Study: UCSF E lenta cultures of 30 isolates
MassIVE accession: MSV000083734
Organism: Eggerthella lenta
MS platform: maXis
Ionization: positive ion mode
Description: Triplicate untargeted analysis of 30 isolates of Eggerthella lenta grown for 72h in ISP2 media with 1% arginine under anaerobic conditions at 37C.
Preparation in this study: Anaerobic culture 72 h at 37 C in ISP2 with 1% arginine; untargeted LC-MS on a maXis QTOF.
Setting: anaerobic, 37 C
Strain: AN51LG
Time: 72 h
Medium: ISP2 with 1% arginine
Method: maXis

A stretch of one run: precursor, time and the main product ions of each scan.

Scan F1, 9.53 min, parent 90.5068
m/z (Th) | 78.9983 | 83.9999 | 89.0003
Height | 417 | 405 | 1000

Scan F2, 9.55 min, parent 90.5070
m/z (Th) | 79.0075 | 79.4990 | 85.4972 | 88.0041
Height | 115 | 229 | 184 | 1000

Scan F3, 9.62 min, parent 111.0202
m/z (Th) | 78.9991 | 79.9953 | 83.9958 | 84.9942 | 88.0042 | 89.0021 | 89.0803 | 93.0021 | 93.9999 | 97.0099 | 98.0006 | 98.9610 | 99.0073 | 100.0136 | 101.0118 | 106.0144 | 107.0146 | 109.0156
Height | 439 | 100 | 117 | 34 | 1000 | 179 | 31 | 57 | 31 | 881 | 238 | 39 | 24 | 211 | 55 | 199 | 21 | 59

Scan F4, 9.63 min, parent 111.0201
m/z (Th) | 78.9989 | 79.9969 | 83.9008 | 83.9968 | 88.0046 | 89.0026 | 90.0017 | 91.0110 | 93.0036 | 94.0041 | 97.0095 | 97.9534 | 98.0029 | 100.0137 | 101.0094 | 106.0138 | 109.0194 | 111.0197
Height | 471 | 53 | 23 | 244 | 863 | 163 | 22 | 54 | 61 | 23 | 1000 | 23 | 160 | 68 | 50 | 189 | 32 | 27

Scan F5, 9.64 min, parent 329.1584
m/z (Th) | 81.0698 | 99.0426 | 111.1122 | 121.0624 | 123.0438 | 123.0819 | 123.1157 | 125.0599 | 137.0545 | 138.0683 | 139.0721 | 181.0875 | 183.0652 | 194.8636 | 245.8804 | 255.1211 | 327.2022 | 329.1604
Height | 201 | 215 | 118 | 114 | 170 | 182 | 132 | 108 | 164 | 128 | 176 | 108 | 187 | 112 | 282 | 197 | 142 | 1000

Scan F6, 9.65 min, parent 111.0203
m/z (Th) | 78.9993 | 79.9969 | 82.9734 | 83.9967 | 84.9960 | 88.0040 | 89.0018 | 91.0089 | 93.0016 | 97.0098 | 98.0011 | 98.9996 | 100.0139 | 101.0110 | 102.0098 | 106.0158 | 107.0121 | 109.0188
Height | 370 | 119 | 26 | 132 | 81 | 1000 | 278 | 38 | 64 | 820 | 239 | 46 | 172 | 38 | 26 | 114 | 52 | 78

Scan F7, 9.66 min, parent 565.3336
m/z (Th) | 85.0292 | 85.1010 | 97.0627 | 111.0801 | 113.0596 | 121.1022 | 123.0440 | 123.0818 | 137.0935 | 197.0785 | 211.0938 | 227.0903 | 282.2811 | 310.3293 | 458.2802 | 563.2686 | 563.3675 | 565.3338
Height | 51 | 66 | 75 | 76 | 67 | 109 | 67 | 112 | 51 | 117 | 66 | 61 | 69 | 62 | 57 | 85 | 101 | 1000

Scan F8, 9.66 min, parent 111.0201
m/z (Th) | 78.9986 | 79.9969 | 83.9960 | 84.9941 | 88.0043 | 89.0027 | 91.0079 | 93.0024 | 93.9997 | 97.0099 | 98.0040 | 99.0046 | 100.0134 | 101.0093 | 101.9457 | 106.0147 | 107.0114 | 109.0209
Height | 473 | 100 | 131 | 31 | 1000 | 171 | 46 | 68 | 43 | 881 | 114 | 33 | 125 | 36 | 22 | 197 | 36 | 77

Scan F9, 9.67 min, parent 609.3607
m/z (Th) | 95.0852 | 97.0632 | 99.0419 | 101.0584 | 111.0789 | 113.0617 | 121.0975 | 123.0422 | 123.0809 | 153.0534 | 223.1000 | 297.1221 | 341.1627 | 588.5316 | 606.3964 | 607.2842 | 607.3905 | 609.3612
Height | 81 | 62 | 47 | 48 | 41 | 42 | 57 | 40 | 58 | 40 | 36 | 36 | 36 | 45 | 36 | 68 | 43 | 1000

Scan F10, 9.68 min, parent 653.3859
m/z (Th) | 99.0429 | 116.0703 | 123.0421 | 123.1153 | 167.0696 | 169.0891 | 219.1400 | 253.0992 | 283.2653 | 293.1368 | 311.1432 | 312.2981 | 329.1538 | 339.1477 | 381.1414 | 650.4539 | 651.3447 | 653.3903
Height | 61 | 60 | 99 | 69 | 107 | 74 | 87 | 98 | 53 | 52 | 64 | 53 | 58 | 75 | 63 | 65 | 95 | 1000

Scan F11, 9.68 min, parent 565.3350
m/z (Th) | 97.0643 | 99.0416 | 101.0590 | 109.0615 | 115.0755 | 117.0761 | 123.0430 | 123.1177 | 125.0599 | 139.0741 | 195.0998 | 255.1180 | 282.2789 | 310.3132 | 311.1443 | 311.3104 | 563.2640 | 565.3392
Height | 114 | 87 | 62 | 55 | 88 | 60 | 129 | 124 | 81 | 56 | 64 | 75 | 74 | 85 | 60 | 89 | 70 | 1000

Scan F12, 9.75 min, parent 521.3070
m/z (Th) | 97.0657 | 99.0434 | 101.0591 | 113.0604 | 115.0754 | 123.0422 | 137.0930 | 153.0904 | 169.0863 | 183.0590 | 195.0989 | 209.0733 | 211.1437 | 249.1111 | 279.1176 | 518.2767 | 519.4101 | 521.3090
Height | 74 | 118 | 114 | 85 | 76 | 95 | 61 | 92 | 96 | 52 | 57 | 66 | 61 | 57 | 61 | 61 | 54 | 1000

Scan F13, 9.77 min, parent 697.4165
m/z (Th) | 97.0651 | 104.9975 | 107.0158 | 111.1151 | 113.0573 | 123.0404 | 123.1181 | 151.0674 | 153.0914 | 197.0764 | 211.0957 | 221.1149 | 311.2962 | 329.1591 | 375.3009 | 381.1887 | 695.3704 | 697.4120
Height | 53 | 81 | 69 | 49 | 46 | 83 | 54 | 53 | 49 | 53 | 68 | 52 | 66 | 46 | 47 | 48 | 83 | 1000

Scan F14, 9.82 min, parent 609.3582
m/z (Th) | 85.1003 | 101.0627 | 109.0987 | 113.0582 | 121.0613 | 123.0795 | 127.0758 | 131.0701 | 137.0574 | 151.1504 | 157.0846 | 170.0566 | 174.9975 | 179.0731 | 184.9834 | 193.0823 | 606.6835 | 609.3635
Height | 106 | 97 | 96 | 78 | 76 | 97 | 89 | 65 | 70 | 125 | 94 | 88 | 69 | 93 | 65 | 65 | 73 | 1000

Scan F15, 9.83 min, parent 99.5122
m/z (Th) | 83.9977 | 88.0037 | 88.9999 | 93.0007 | 97.0095 | 97.1334 | 98.0052
Height | 187 | 1000 | 139 | 163 | 191 | 57 | 163

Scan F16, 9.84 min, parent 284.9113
m/z (Th) | 97.0628 | 99.0808 | 109.0648 | 109.1083 | 113.0590 | 123.0772 | 141.0902 | 154.1264 | 174.8596 | 192.8713 | 203.1475 | 222.8724 | 230.8733 | 239.1626 | 243.8921 | 244.8810 | 248.1371 | 261.8992
Height | 443 | 624 | 488 | 436 | 579 | 564 | 496 | 383 | 586 | 443 | 391 | 429 | 782 | 458 | 654 | 383 | 451 | 1000

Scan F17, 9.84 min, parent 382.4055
m/z (Th) | 95.0861 | 97.0648 | 99.0453 | 107.0847 | 111.0807 | 113.0585 | 137.0583 | 137.0954 | 139.1141 | 147.1202 | 186.9930 | 209.0773 | 237.1113 | 255.1181 | 267.0855 | 307.1595 | 380.2056 | 382.4059
Height | 47 | 57 | 71 | 67 | 51 | 82 | 55 | 67 | 83 | 50 | 44 | 81 | 44 | 70 | 44 | 60 | 48 | 1000

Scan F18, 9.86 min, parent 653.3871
m/z (Th) | 101.0612 | 111.0061 | 113.0582 | 115.0724 | 123.0436 | 123.0784 | 124.0834 | 227.0970 | 243.0871 | 255.1211 | 293.1392 | 309.1610 | 311.2948 | 313.1562 | 323.1822 | 329.1593 | 345.1552 | 653.3871
Height | 46 | 56 | 64 | 55 | 51 | 146 | 46 | 51 | 47 | 69 | 50 | 49 | 59 | 70 | 48 | 86 | 68 | 1000

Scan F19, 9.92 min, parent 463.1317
m/z (Th) | 99.0447 | 101.0594 | 113.0622 | 123.0805 | 191.0013 | 207.0310 | 209.0128 | 223.0644 | 224.0634 | 225.0424 | 267.0034 | 281.0526 | 282.0518 | 283.0413 | 297.0834 | 299.0618 | 355.0701 | 461.2504
Height | 511 | 259 | 302 | 466 | 538 | 390 | 225 | 1000 | 549 | 583 | 250 | 509 | 381 | 333 | 437 | 651 | 473 | 252

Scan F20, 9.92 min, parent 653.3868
m/z (Th) | 97.0640 | 97.0995 | 111.0601 | 121.0979 | 123.0807 | 126.1040 | 145.1057 | 160.0805 | 165.0898 | 183.0579 | 237.1122 | 255.1180 | 277.1414 | 295.1606 | 343.1678 | 353.1553 | 651.3800 | 653.3856
Height | 107 | 65 | 55 | 60 | 67 | 49 | 61 | 50 | 55 | 52 | 83 | 94 | 57 | 104 | 64 | 61 | 85 | 1000

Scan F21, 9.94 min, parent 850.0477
m/z (Th) | 107.0846 | 123.0405 | 164.9565 | 209.0791 | 211.0933 | 226.9157 | 227.9279 | 228.9077 | 236.9589 | 359.9582 | 397.1866 | 563.9661 | 655.9658 | 675.9726 | 693.9938 | 808.0004 | 809.0076 | 850.0410
Height | 69 | 72 | 58 | 81 | 91 | 82 | 93 | 102 | 65 | 64 | 60 | 84 | 59 | 258 | 70 | 1000 | 318 | 84

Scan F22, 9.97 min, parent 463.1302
m/z (Th) | 97.0667 | 99.0426 | 124.0819 | 177.0931 | 191.0017 | 207.0314 | 223.0665 | 224.0669 | 225.0432 | 226.0421 | 281.0505 | 297.0831 | 299.0623 | 300.0605 | 355.0785 | 357.0679 | 461.2316 | 461.3326
Height | 233 | 171 | 165 | 161 | 320 | 1000 | 885 | 256 | 799 | 193 | 531 | 260 | 636 | 455 | 247 | 185 | 217 | 173

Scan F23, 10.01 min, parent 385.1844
m/z (Th) | 80.0230 | 93.0323 | 123.0413 | 125.0952 | 137.0588 | 138.0623 | 163.0735 | 190.9976 | 197.0751 | 207.0326 | 209.0111 | 211.0808 | 225.0415 | 237.1132 | 311.1489 | 383.1946 | 383.4096 | 385.1882
Height | 225 | 249 | 534 | 273 | 221 | 281 | 406 | 237 | 430 | 390 | 253 | 269 | 385 | 349 | 297 | 458 | 217 | 1000

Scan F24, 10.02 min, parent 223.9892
m/z (Th) | 96.9365 | 97.9453 | 112.0456 | 114.9551 | 126.9681 | 137.9645 | 139.9876 | 153.9619 | 155.9778 | 156.9847 | 169.9482 | 182.9639 | 183.9644 | 184.9853 | 191.0008 | 200.9733 | 207.0337 | 208.0355
Height | 350 | 259 | 247 | 321 | 206 | 424 | 366 | 329 | 461 | 239 | 424 | 704 | 247 | 202 | 243 | 1000 | 597 | 379
